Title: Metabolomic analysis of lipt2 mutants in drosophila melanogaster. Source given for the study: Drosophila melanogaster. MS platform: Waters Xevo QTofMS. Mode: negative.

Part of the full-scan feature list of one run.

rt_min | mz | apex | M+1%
4.32 | 157.994 | 5.1e0 | -
4.32 | 204.991 | 3.1e0 | -
4.34 | 218.005 | 8.1e0 | -
4.34 | 89.024 | 7.1e0 | -
4.35 | 284.992 | 5.1e0 | -
4.35 | 125.046 | 3.0e0 | -
4.38 | 170.837 | 6.1e0 | -
4.41 | 121.030 | 4.1e0 | -
4.42 | 201.024 | 7.1e0 | -
4.43 | 91.007 | 4.1e0 | -
4.45 | 156.096 | 4.1e0 | -
4.47 | 157.996 | 6.1e0 | -
4.49 | 99.046 | 2.0e0 | -
4.50 | 118.920 | 5.1e0 | -
4.54 | 143.028 | 5.1e0 | -
4.56 | 102.956 | 7.1e0 | -
4.57 | 128.955 | 8.9e0 | -
4.57 | 171.069 | 6.1e0 | -
4.57 | 116.973 | 5.1e0 | -
4.57 | 114.053 | 4.1e0 | -
4.59 | 89.023 | 1.1e1 | -
4.61 | 218.006 | 1.0e1 | -
4.61 | 60.019 | 7.0e0 | -
4.61 | 191.023 | 2.0e0 | -
4.62 | 188.974 | 1.0e1 | -
4.62 | 125.040 | 2.0e0 | -
4.63 | 299.018 | 5.1e0 | -
4.65 | 142.017 | 1.2e1 | -
4.65 | 223.027 | 4.1e0 | -
4.67 | 103.035 | 3.0e0 | -
4.69 | 228.158 | 8.1e0 | -
4.69 | 133.013 | 7.1e0 | -
4.70 | 242.964 | 1.0e1 | -
4.71 | 272.012 | 1.4e1 | -
4.71 | 96.961 | 1.1e1 | -
4.71 | 184.060 | 5.1e0 | -
4.72 | 349.085 | 1.4e1 | -
4.72 | 257.996 | 7.3e0 | -
4.74 | 270.968 | 3.0e0 | -
4.76 | 128.956 | 8.1e0 | -
